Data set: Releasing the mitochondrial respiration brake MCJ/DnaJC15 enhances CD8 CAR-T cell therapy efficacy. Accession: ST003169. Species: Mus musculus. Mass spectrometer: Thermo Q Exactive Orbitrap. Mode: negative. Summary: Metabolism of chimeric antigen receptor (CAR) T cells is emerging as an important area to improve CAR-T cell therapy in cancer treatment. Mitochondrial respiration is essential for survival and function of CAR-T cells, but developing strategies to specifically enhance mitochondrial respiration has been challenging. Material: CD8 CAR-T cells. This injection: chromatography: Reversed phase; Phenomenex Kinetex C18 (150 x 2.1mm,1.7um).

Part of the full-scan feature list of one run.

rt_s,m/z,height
113,323.107,1.0e5
113,491.286,6.8e4
113,505.233,6.2e5
113,333.135,5.2e5
113,278.188,5.0e5
113,421.208,2.0e5
113,66.287,1.7e5
113,225.077,1.3e5
113,360.175,1.3e5
113,435.187,1.0e5
113,391.161,1.0e5
113,449.203,1.0e5
113,371.244,9.4e4
113,341.124,7.8e4
114,379.197,4.0e5
114,375.166,3.6e5
114,321.174,2.2e5
114,449.239,2.1e5
114,247.155,1.6e5
114,399.166,1.3e5
114,316.148,1.1e5
114,423.224,9.1e4
114,65.015,7.8e4
114,301.129,5.9e5
114,345.155,5.1e5
114,253.108,4.8e5
114,289.166,4.3e5
114,345.192,3.7e5
114,285.207,3.4e5
114,357.156,2.7e5
114,387.166,2.4e5
114,333.192,2.2e5
114,375.239,1.4e5
114,96.960,1.1e5
114,195.066,1.1e5
114,369.155,1.0e5
114,433.244,2.4e5
114,417.177,1.9e5
114,492.237,1.5e5
114,300.153,1.4e5
114,531.283,1.3e5
114,374.190,1.1e5
114,332.180,1.0e5
114,295.086,9.6e4
114,163.040,9.2e4
114,656.378,2.5e5
114,193.087,2.4e5
114,453.234,1.3e5
114,385.223,1.1e5
114,233.103,1.0e5
115,329.233,3.6e5
115,403.234,2.8e5
115,379.156,2.4e5
115,524.279,2.1e5
115,321.192,1.5e5
115,355.140,1.2e5
115,383.208,1.1e5
115,183.012,1.0e5
115,484.364,9.4e4
115,359.171,5.1e5
115,361.187,4.6e5
115,361.150,3.4e5
115,371.171,2.2e5
115,329.124,2.1e5
115,437.239,1.8e5
115,235.098,1.8e5
115,551.254,1.8e5
115,500.278,1.3e5
115,642.362,1.1e5
115,228.132,8.8e4
115,155.002,8.4e4
115,376.206,8.2e4
115,211.134,6.2e5
115,245.139,5.1e5
115,345.228,2.6e5
115,144.046,2.3e5
115,323.169,2.1e5
115,546.247,1.9e5
115,85.029,1.9e5
115,165.041,1.8e5
115,615.302,1.5e5
115,139.113,1.0e5
115,302.133,9.3e4
115,83.014,9.2e4
115,161.100,3.8e5
115,433.208,2.6e5
115,540.331,2.4e5
115,373.150,2.2e5
115,475.255,1.7e5
115,359.135,1.6e5
115,603.339,1.6e5
115,357.228,1.5e5
115,508.268,1.4e5
115,282.207,1.3e5
115,550.251,1.3e5
115,339.145,1.2e5
115,457.281,8.7e4
116,239.067,6.2e5
116,222.121,4.6e5
116,573.292,3.2e5
116,297.120,2.7e5
116,341.179,1.9e5
116,349.150,1.6e5
116,463.219,1.3e5
116,379.234,1.1e5
116,155.108,6.0e5
116,397.227,5.7e5
116,363.181,4.6e5
116,327.145,2.9e5
116,554.346,2.7e5
116,393.171,2.2e5
116,629.318,2.1e5
116,405.177,1.9e5
116,269.103,1.7e5
116,491.250,1.5e5
116,421.244,1.3e5
116,548.263,1.2e5
116,413.182,1.1e5
116,137.097,9.7e4
116,274.138,9.6e4
116,323.190,5.9e5
116,273.171,5.3e5
116,421.227,3.5e5
116,209.155,3.0e5
116,197.118,3.0e5
116,371.208,2.2e5
116,337.185,1.8e5
116,477.234,1.6e5
116,127.076,1.3e5
116,355.213,1.1e5
116,233.140,9.8e4
117,287.150,5.9e5
117,441.253,3.1e5
117,151.040,2.2e5
117,485.279,1.9e5
117,431.192,1.8e5
117,143.108,1.2e5
117,626.331,1.0e5
117,295.086,8.3e4
117,283.155,3.6e5
117,149.061,1.4e5
117,519.281,1.0e5
117,249.113,5.2e5
117,223.118,3.3e5
117,545.297,1.2e5
117,248.080,1.2e5
117,463.255,1.1e5
117,368.219,1.1e5
117,529.304,1.1e5
117,283.104,4.9e5
117,366.221,2.3e5
117,664.347,1.9e5
117,470.349,9.7e4
118,624.352,4.5e5
118,411.242,3.3e5
118,401.218,2.6e5
118,385.187,1.9e5
118,269.212,1.3e5
118,167.144,1.3e5
118,353.233,1.1e5
118,845.538,1.1e5
118,367.216,5.4e5
118,587.308,4.8e5
118,568.362,4.7e5
118,168.030,4.3e5
118,643.334,3.8e5
118,279.124,3.3e5
118,283.119,2.8e5
118,181.087,2.5e5
118,455.268,2.5e5
118,599.320,2.0e5
118,281.249,1.9e5
118,417.249,1.7e5
118,690.399,1.4e5
118,313.202,1.3e5
118,692.414,1.2e5
118,288.153,1.1e5
118,313.114,9.5e4
118,373.187,4.6e5
118,281.139,4.1e5
118,713.352,3.6e5
118,622.336,2.2e5
118,401.182,2.1e5
118,680.378,1.8e5
118,734.425,1.5e5
118,718.430,1.3e5
118,665.387,1.3e5
118,762.420,1.3e5
118,277.145,5.6e5
118,608.321,4.0e5
118,267.160,2.9e5
118,650.367,2.6e5
118,670.394,1.9e5
118,704.378,1.8e5
118,634.336,1.5e5
118,701.352,1.5e5
118,367.231,1.4e5
118,543.320,1.3e5
118,771.394,1.3e5
118,748.440,1.2e5
